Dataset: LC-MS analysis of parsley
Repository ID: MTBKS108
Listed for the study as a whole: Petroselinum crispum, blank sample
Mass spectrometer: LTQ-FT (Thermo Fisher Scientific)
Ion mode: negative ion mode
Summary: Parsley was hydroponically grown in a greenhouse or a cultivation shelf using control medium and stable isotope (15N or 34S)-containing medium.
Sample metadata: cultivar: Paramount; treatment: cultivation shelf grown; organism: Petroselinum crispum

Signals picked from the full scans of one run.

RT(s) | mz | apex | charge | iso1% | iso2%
569 | 404.9143 | 4.0e4 | - | - | -
574 | 403.9192 | 3.8e4 | - | - | -
577 | 387.9400 | 7.9e4 | - | - | -
579 | 389.9376 | 2.2e4 | - | - | -
583 | 472.9248 | 4.9e4 | - | - | -
583 | 503.9179 | 3.7e4 | - | - | -
583 | 589.9032 | 2.6e4 | - | - | -
584 | 586.9053 | 6.4e4 | 1 | 62 | 60
584 | 614.8999 | 4.6e4 | - | - | -
584 | 504.9150 | 2.3e4 | - | - | -
586 | 616.8968 | 2.9e4 | 1 | 59 | 24
586 | 558.9103 | 2.8e4 | 1 | 41 | 41
586 | 474.9223 | 2.6e4 | 1 | 39 | 29
586 | 860.8379 | 2.4e4 | 1 | 68 | -
587 | 388.9369 | 9.1e4 | - | - | -
587 | 631.8783 | 4.1e4 | - | - | -
587 | 745.8590 | 4.0e4 | - | - | -
587 | 519.8955 | 2.8e4 | - | - | -
587 | 716.8630 | 2.4e4 | - | - | -
589 | 746.8559 | 3.7e4 | - | - | -
589 | 744.8582 | 3.6e4 | - | - | -
589 | 615.9008 | 2.9e4 | - | - | -
589 | 688.8676 | 2.9e4 | - | - | -
590 | 859.8394 | 2.2e4 | 2 | 64 | -
592 | 602.8828 | 1.0e5 | 1 | 45 | -
592 | 630.8775 | 6.9e4 | - | - | -
592 | 533.8755 | 4.2e4 | - | - | -
592 | 843.1051 | 3.3e4 | - | - | -
592 | 517.7206 | 2.7e4 | - | - | -
593 | 646.8550 | 6.1e4 | 1 | 41 | 39
593 | 562.9555 | 3.2e4 | - | - | -
593 | 959.6897 | 2.6e4 | - | - | -
593 | 1120.6273 | 2.2e4 | - | - | -
595 | 632.8747 | 4.1e4 | - | - | -
595 | 662.8324 | 3.0e4 | 1 | 34 | -
595 | 614.7441 | 2.8e4 | - | - | -
595 | 750.2107 | 2.7e4 | - | - | -
595 | 748.6498 | 2.2e4 | - | - | -
595 | 747.0955 | 2.2e4 | - | - | -
595 | 747.8569 | 2.2e4 | - | - | -
596 | 288.9365 | 1.2e5 | 1 | 13 | 15
596 | 760.8356 | 5.4e4 | 1 | 68 | 44
596 | 604.8801 | 5.1e4 | - | - | -
596 | 548.8526 | 3.9e4 | - | - | -
596 | 962.2561 | 2.9e4 | - | - | -
596 | 964.8362 | 2.8e4 | - | - | -
596 | 561.1994 | 2.4e4 | - | - | -
596 | 967.4302 | 2.4e4 | - | - | -
596 | 574.8877 | 2.3e4 | 1 | 45 | 43
598 | 618.8601 | 8.1e4 | 1 | 40 | 40
598 | 418.8944 | 8.1e4 | 1 | 10 | 12
598 | 776.8128 | 3.3e4 | 1 | 56 | 42
598 | 612.6508 | 2.4e4 | - | - | -
599 | 534.8724 | 5.0e4 | - | - | -
599 | 614.1664 | 2.2e4 | - | - | -
638 | 212.9206 | 2.8e4 | - | - | -
640 | 448.8311 | 4.6e4 | - | - | -
640 | 348.8959 | 2.4e4 | - | - | -
640 | 280.9083 | 2.2e4 | - | - | -
642 | 700.7146 | 8.0e4 | 1 | 21 | 49
642 | 616.7536 | 7.6e4 | - | - | -
642 | 868.6378 | 7.2e4 | 1 | 35 | 79
642 | 852.6643 | 6.7e4 | 1 | 15 | 57
642 | 784.6761 | 6.7e4 | 1 | 29 | 61
642 | 532.7924 | 6.7e4 | 1 | 8 | 39
642 | 600.7800 | 6.3e4 | 1 | 9 | 40
642 | 768.7022 | 6.2e4 | - | - | -
642 | 684.7408 | 6.0e4 | - | - | -
642 | 936.6256 | 5.0e4 | 1 | 18 | 76
642 | 364.8696 | 3.5e4 | - | - | -
642 | 618.7517 | 3.4e4 | - | - | -
642 | 1022.5855 | 2.8e4 | - | - | -
642 | 720.6845 | 2.4e4 | - | - | -
642 | 552.7614 | 2.3e4 | - | - | -
642 | 1104.5494 | 2.2e4 | 1 | 39 | 88
642 | 836.6902 | 2.2e4 | - | - | -
642 | 804.6460 | 2.1e4 | - | - | -
644 | 968.5739 | 8.7e4 | 1 | 19 | 71
644 | 1052.5360 | 6.2e4 | 1 | 33 | 74
644 | 516.8186 | 5.3e4 | 1 | 11 | 34
644 | 952.5996 | 5.2e4 | 1 | 32 | 82
644 | 212.9211 | 4.7e4 | - | - | -
644 | 1036.5614 | 3.8e4 | 1 | 33 | 105
644 | 1020.5875 | 3.6e4 | - | - | -
644 | 686.7386 | 3.6e4 | - | - | -
644 | 1138.4965 | 3.4e4 | - | - | -
644 | 972.5696 | 3.4e4 | - | - | -
644 | 770.7004 | 3.2e4 | - | - | -
644 | 432.8573 | 3.1e4 | - | - | -
644 | 298.8803 | 2.9e4 | - | - | -
644 | 1136.4974 | 2.7e4 | - | - | -
644 | 675.7073 | 2.6e4 | - | - | -
644 | 843.6306 | 2.5e4 | 1 | 60 | -
644 | 835.6441 | 2.3e4 | - | - | -
644 | 1120.5237 | 2.1e4 | - | - | -
646 | 614.1538 | 2.3e4 | - | - | -
648 | 554.7227 | 1.1e5 | - | - | -
648 | 638.6837 | 9.3e4 | - | - | -
648 | 722.6446 | 8.0e4 | - | - | -
648 | 470.7612 | 6.9e4 | - | - | -
648 | 812.5631 | 6.1e4 | - | - | -
648 | 806.6062 | 5.8e4 | - | - | -
648 | 640.6814 | 5.3e4 | - | - | -
648 | 556.7207 | 4.4e4 | - | - | -
648 | 898.5210 | 3.2e4 | - | - | -
648 | 622.7096 | 3.0e4 | - | - | -
648 | 472.7594 | 2.7e4 | - | - | -
648 | 790.6319 | 2.6e4 | - | - | -
650 | 560.6789 | 7.8e4 | - | - | -
650 | 644.6400 | 7.4e4 | - | - | -
650 | 386.7997 | 6.9e4 | - | - | -
650 | 728.6005 | 6.4e4 | - | - | -
650 | 348.8442 | 4.7e4 | - | - | -
650 | 814.5604 | 3.9e4 | - | - | -
650 | 646.6377 | 3.7e4 | - | - | -
650 | 902.4810 | 2.9e4 | - | - | -
650 | 988.4403 | 2.6e4 | - | - | -
650 | 712.6276 | 2.4e4 | - | - | -
650 | 986.4428 | 2.3e4 | - | - | -
652 | 438.7617 | 6.6e4 | - | - | -
652 | 696.6010 | 5.2e4 | - | - | -
652 | 522.7231 | 4.7e4 | - | - | -
652 | 818.5189 | 4.1e4 | - | - | -
652 | 734.5568 | 3.8e4 | - | - | -
652 | 820.5171 | 3.5e4 | - | - | -
652 | 748.5636 | 3.2e4 | - | - | -
652 | 826.4719 | 3.2e4 | - | - | -
652 | 824.4743 | 3.0e4 | - | - | -
652 | 994.3954 | 2.7e4 | - | - | -
652 | 698.5985 | 2.7e4 | - | - | -
652 | 736.5547 | 2.5e4 | - | - | -
652 | 576.6826 | 2.4e4 | - | - | -
654 | 786.5192 | 4.0e4 | - | - | -
654 | 354.8004 | 3.8e4 | - | - | -
654 | 476.7177 | 2.5e4 | - | - | -
654 | 548.6939 | 2.4e4 | - | - | -
654 | 368.8064 | 2.2e4 | - | - | -
656 | 542.6855 | 1.2e5 | - | - | -
656 | 626.6465 | 1.2e5 | - | - | -
656 | 452.7678 | 9.6e4 | - | - | -
656 | 574.6851 | 9.4e4 | - | - | -
656 | 400.8058 | 8.7e4 | - | - | -
656 | 716.5634 | 6.8e4 | - | - | -
656 | 678.6083 | 6.8e4 | - | - | -
656 | 664.6022 | 6.1e4 | - | - | -
656 | 612.6408 | 4.9e4 | - | - | -
656 | 628.6439 | 4.8e4 | - | - | -
656 | 580.6414 | 4.2e4 | - | - | -
656 | 406.7624 | 4.2e4 | - | - | -
656 | 718.5603 | 3.6e4 | - | - | -
656 | 492.7218 | 3.3e4 | - | - | -
656 | 800.5253 | 3.2e4 | - | - | -
656 | 180.9209 | 3.1e4 | - | - | -
656 | 680.6057 | 3.1e4 | - | - | -
656 | 504.7299 | 3.0e4 | - | - | -
656 | 754.5202 | 2.7e4 | - | - | -
656 | 830.4314 | 2.6e4 | - | - | -
656 | 710.6070 | 2.4e4 | - | - | -
656 | 838.4807 | 2.3e4 | - | - | -
656 | 684.6160 | 2.3e4 | - | - | -
658 | 666.5994 | 3.4e4 | - | - | -
658 | 802.5224 | 2.9e4 | - | - | -
658 | 614.1410 | 2.6e4 | 2 | 110 | -
660 | 264.8827 | 6.4e4 | - | - | -
660 | 562.6773 | 3.4e4 | - | - | -
660 | 524.7216 | 2.2e4 | - | - | -
662 | 554.7226 | 1.1e5 | - | - | -
662 | 470.7612 | 8.8e4 | - | - | -
662 | 640.6818 | 7.1e4 | - | - | -
662 | 812.5626 | 6.2e4 | - | - | -
662 | 728.6005 | 5.4e4 | - | - | -
662 | 302.8385 | 4.2e4 | - | - | -
662 | 814.5597 | 4.1e4 | - | - | -
662 | 896.5232 | 3.7e4 | - | - | -
662 | 614.1576 | 3.6e4 | - | - | -
662 | 690.9228 | 3.5e4 | - | - | -
662 | 690.6970 | 2.8e4 | - | - | -
664 | 638.6836 | 1.2e5 | - | - | -
664 | 722.6445 | 8.7e4 | - | - | -
664 | 806.6062 | 8.1e4 | - | - | -
664 | 890.5679 | 6.1e4 | - | - | -
664 | 556.7207 | 5.7e4 | - | - | -
664 | 974.5294 | 5.1e4 | - | - | -
664 | 892.5649 | 5.1e4 | - | - | -
664 | 808.6037 | 5.0e4 | - | - | -
664 | 724.6421 | 4.7e4 | - | - | -
664 | 976.5280 | 4.0e4 | - | - | -
664 | 622.7096 | 2.9e4 | - | - | -
664 | 706.6711 | 2.9e4 | - | - | -
664 | 1144.4515 | 2.8e4 | - | - | -
664 | 1142.4525 | 2.6e4 | - | - | -
664 | 790.6319 | 2.6e4 | - | - | -
664 | 606.7361 | 2.4e4 | - | - | -
666 | 532.7919 | 5.7e4 | - | - | -
666 | 333.0590 | 3.2e4 | - | - | -
666 | 614.1864 | 2.9e4 | - | - | -
666 | 870.6348 | 2.7e4 | - | - | -
666 | 500.9820 | 2.5e4 | - | - | -
667 | 616.7534 | 7.0e4 | - | - | -
667 | 614.1672 | 4.7e4 | - | - | -
667 | 552.7523 | 3.8e4 | - | - | -
667 | 968.6686 | 3.6e4 | - | - | -
667 | 1036.5597 | 3.0e4 | - | - | -
667 | 1052.6316 | 2.8e4 | - | - | -
667 | 702.7116 | 2.8e4 | - | - | -
667 | 804.6450 | 2.7e4 | - | - | -
667 | 342.9835 | 2.6e4 | - | - | -
667 | 716.7841 | 2.4e4 | - | - | -
667 | 364.8695 | 2.3e4 | - | - | -
669 | 802.6476 | 1.1e5 | - | - | -
669 | 968.5728 | 1.1e5 | 1 | 17 | 89
669 | 550.7644 | 1.0e5 | - | - | -
669 | 684.7406 | 7.4e4 | - | - | -
669 | 700.7142 | 6.1e4 | - | - | -
669 | 1052.5357 | 6.0e4 | - | - | -
669 | 1054.5327 | 5.9e4 | - | - | -
669 | 600.7796 | 5.6e4 | - | - | -
669 | 594.8675 | 5.3e4 | - | - | -
669 | 768.7017 | 5.2e4 | - | - | -
669 | 603.0033 | 5.1e4 | - | - | -
669 | 690.9424 | 4.9e4 | - | - | -
669 | 884.7070 | 4.1e4 | - | - | -
669 | 952.5987 | 4.1e4 | 1 | 35 | 81
669 | 800.7455 | 4.1e4 | - | - | -
669 | 426.9448 | 4.0e4 | - | - | -
669 | 686.9632 | 3.9e4 | - | - | -
669 | 510.9062 | 3.8e4 | - | - | -
669 | 448.8308 | 3.7e4 | - | - | -
669 | 854.6621 | 3.4e4 | - | - | -
669 | 888.6068 | 3.3e4 | - | - | -
669 | 1022.5843 | 3.1e4 | - | - | -
669 | 972.5697 | 3.1e4 | - | - | -
669 | 1138.4952 | 3.1e4 | - | - | -
669 | 618.7513 | 3.1e4 | - | - | -
669 | 938.6222 | 3.0e4 | - | - | -
669 | 259.0224 | 2.8e4 | - | - | -
669 | 1136.4963 | 2.8e4 | - | - | -
669 | 843.6289 | 2.8e4 | - | - | -
669 | 886.7055 | 2.8e4 | - | - | -
669 | 770.6993 | 2.8e4 | - | - | -
669 | 1054.6289 | 2.8e4 | - | - | -
669 | 1038.5587 | 2.7e4 | - | - | -
669 | 1220.4578 | 2.7e4 | - | - | -
669 | 1106.5471 | 2.3e4 | - | - | -
669 | 762.7896 | 2.3e4 | - | - | -
669 | 1222.4559 | 2.2e4 | - | - | -
671 | 852.6639 | 6.3e4 | - | - | -
671 | 784.6758 | 6.1e4 | 1 | 31 | 64
671 | 516.8184 | 5.5e4 | - | - | -
671 | 868.6374 | 5.2e4 | 1 | 32 | -
671 | 614.1739 | 4.7e4 | - | - | -
671 | 936.6246 | 4.4e4 | - | - | -
671 | 789.6504 | 3.6e4 | - | - | -
671 | 674.7074 | 3.2e4 | - | - | -
671 | 678.8288 | 3.1e4 | - | - | -
671 | 743.6947 | 2.8e4 | - | - | -
671 | 1104.5488 | 2.7e4 | - | - | -
671 | 1056.5316 | 2.7e4 | - | - | -
671 | 759.6680 | 2.4e4 | 1 | 62 | -
672 | 690.9071 | 4.2e4 | - | - | -
672 | 552.7294 | 4.0e4 | - | - | -
674 | 1060.4987 | 5.2e4 | - | - | -
674 | 502.5054 | 2.3e4 | - | - | -
676 | 686.6959 | 6.5e4 | - | - | -
676 | 518.7743 | 5.2e4 | - | - | -
676 | 638.6929 | 5.0e4 | - | - | -
676 | 724.6517 | 4.8e4 | - | - | -
676 | 1026.5098 | 4.0e4 | - | - | -
676 | 706.6799 | 3.9e4 | - | - | -
676 | 480.4949 | 3.5e4 | - | - | -
676 | 519.7140 | 3.3e4 | - | - | -
676 | 774.6669 | 3.0e4 | - | - | -
676 | 517.4731 | 2.7e4 | - | - | -
676 | 554.7320 | 2.5e4 | - | - | -
678 | 568.7474 | 1.2e5 | - | - | -
678 | 432.8149 | 1.1e5 | - | - | -
678 | 484.7863 | 1.0e5 | - | - | -
678 | 843.1052 | 9.9e4 | - | - | -
678 | 858.5876 | 9.0e4 | - | - | -
678 | 736.6691 | 8.8e4 | - | - | -
678 | 348.8536 | 8.4e4 | - | - | -
678 | 400.8248 | 8.1e4 | - | - | -
678 | 620.7191 | 6.7e4 | - | - | -
678 | 704.6797 | 6.1e4 | - | - | -
678 | 536.7578 | 6.1e4 | - | - | -
678 | 774.6250 | 6.0e4 | - | - | -
678 | 788.6410 | 5.6e4 | - | - | -
678 | 860.5844 | 5.5e4 | - | - | -
678 | 552.7391 | 5.4e4 | - | - | -
678 | 690.9187 | 5.4e4 | - | - | -
678 | 654.7066 | 5.1e4 | - | - | -
678 | 820.6303 | 5.0e4 | - | - | -
678 | 264.8921 | 4.9e4 | - | - | -
678 | 570.7454 | 4.7e4 | - | - | -
678 | 994.5212 | 4.4e4 | - | - | -
678 | 872.6027 | 4.3e4 | - | - | -
678 | 874.6016 | 4.1e4 | - | - | -
678 | 738.6674 | 4.1e4 | - | - | -
678 | 1105.4520 | 4.0e4 | - | - | -
678 | 310.8973 | 4.0e4 | - | - | -
678 | 776.6234 | 3.9e4 | - | - | -
678 | 1010.5356 | 3.9e4 | - | - | -
678 | 1343.9067 | 3.3e4 | - | - | -
678 | 502.4923 | 3.1e4 | - | - | -
678 | 926.5734 | 3.1e4 | - | - | -
678 | 622.7174 | 3.0e4 | - | - | -
678 | 704.7211 | 3.0e4 | - | - | -
678 | 921.2195 | 2.7e4 | - | - | -
678 | 842.6117 | 2.4e4 | - | - | -
678 | 640.6907 | 2.3e4 | - | - | -
678 | 1164.4436 | 2.3e4 | - | - | -
681 | 684.6980 | 1.2e5 | - | - | -
681 | 602.7357 | 7.9e4 | - | - | -
681 | 808.6132 | 7.6e4 | - | - | -
681 | 942.5477 | 5.7e4 | - | - | -
681 | 690.9328 | 4.8e4 | - | - | -
681 | 790.6406 | 4.2e4 | - | - | -
681 | 846.0772 | 4.2e4 | - | - | -
681 | 690.6637 | 4.1e4 | - | - | -
681 | 944.5455 | 4.0e4 | - | - | -
681 | 1028.5075 | 3.8e4 | - | - | -
681 | 434.8128 | 3.8e4 | - | - | -
681 | 1110.4708 | 3.3e4 | - | - | -
681 | 568.7896 | 2.8e4 | - | - | -
681 | 958.5650 | 2.7e4 | - | - | -
681 | 480.7089 | 2.2e4 | - | - | -
683 | 722.6539 | 1.1e5 | - | - | -
683 | 890.5772 | 9.9e4 | - | - | -
683 | 806.6157 | 9.4e4 | - | - | -
683 | 974.5388 | 5.8e4 | - | - | -
683 | 976.5376 | 5.7e4 | - | - | -
683 | 892.5753 | 5.5e4 | - | - | -
683 | 1058.5002 | 5.4e4 | - | - | -
683 | 1125.8858 | 4.5e4 | - | - | -
683 | 517.3492 | 3.9e4 | - | - | -
683 | 520.3400 | 3.7e4 | - | - | -
683 | 690.7058 | 3.3e4 | - | - | -
683 | 858.6287 | 3.3e4 | - | - | -
683 | 751.7767 | 2.7e4 | - | - | -
683 | 910.6004 | 2.7e4 | - | - | -
683 | 1182.4160 | 2.6e4 | - | - | -
683 | 652.7507 | 2.5e4 | - | - | -
683 | 1026.5523 | 2.3e4 | - | - | -
683 | 750.9927 | 2.3e4 | - | - | -
685 | 840.1535 | 2.7e4 | - | - | -
685 | 345.4620 | 2.5e4 | - | - | -
686 | 560.7629 | 3.7e4 | - | - | -
686 | 674.6691 | 2.3e4 | - | - | -
688 | 624.6960 | 8.5e4 | - | - | -
688 | 960.5421 | 6.4e4 | - | - | -
688 | 673.2272 | 6.0e4 | - | - | -
688 | 614.1484 | 5.9e4 | - | - | -
688 | 674.4883 | 5.2e4 | - | - | -
688 | 677.0251 | 4.9e4 | - | - | -
688 | 370.8146 | 4.8e4 | - | - | -
688 | 481.1372 | 4.3e4 | - | - | -
688 | 520.4654 | 4.1e4 | - | - | -
688 | 1044.5031 | 4.0e4 | - | - | -
688 | 794.6160 | 3.6e4 | - | - | -
688 | 760.6701 | 3.1e4 | - | - | -
688 | 698.6271 | 2.9e4 | - | - | -
688 | 952.6015 | 2.8e4 | - | - | -
688 | 928.5931 | 2.7e4 | - | - | -
688 | 286.8533 | 2.3e4 | - | - | -
688 | 520.2146 | 2.2e4 | - | - | -
689 | 708.6572 | 1.1e5 | - | - | -
689 | 538.7372 | 1.1e5 | - | - | -
689 | 876.5799 | 1.1e5 | - | - | -
689 | 622.6984 | 1.1e5 | - | - | -
689 | 706.6596 | 1.0e5 | - | - | -
689 | 540.7350 | 7.1e4 | - | - | -
689 | 454.7758 | 6.8e4 | - | - | -
689 | 298.8803 | 5.8e4 | - | - | -
689 | 958.5439 | 5.8e4 | - | - | -
689 | 616.7534 | 4.5e4 | - | - | -
689 | 1348.9408 | 4.3e4 | - | - | -
689 | 847.0725 | 3.9e4 | - | - | -
689 | 518.4667 | 3.8e4 | - | - | -
689 | 456.7733 | 3.5e4 | - | - | -
689 | 878.5780 | 3.4e4 | - | - | -
689 | 782.5906 | 3.2e4 | - | - | -
689 | 845.0839 | 3.1e4 | - | - | -
689 | 626.6937 | 3.0e4 | - | - | -
689 | 590.7514 | 2.9e4 | - | - | -
689 | 450.5068 | 2.9e4 | - | - | -
689 | 348.8956 | 2.8e4 | - | - | -
691 | 790.6210 | 9.2e4 | - | - | -
691 | 792.6187 | 8.8e4 | - | - | -
691 | 614.7431 | 8.3e4 | - | - | -
691 | 874.5821 | 8.0e4 | - | - | -
691 | 612.6510 | 7.0e4 | - | - | -
691 | 614.1646 | 6.6e4 | - | - | -
691 | 552.7529 | 5.6e4 | - | - | -
691 | 690.9370 | 5.2e4 | - | - | -
691 | 841.1354 | 5.1e4 | - | - | -
691 | 789.6381 | 4.5e4 | - | - | -
691 | 1105.4828 | 3.8e4 | - | - | -
691 | 710.6554 | 3.4e4 | - | - | -
691 | 345.4725 | 3.2e4 | - | - | -
691 | 962.5386 | 3.1e4 | - | - | -
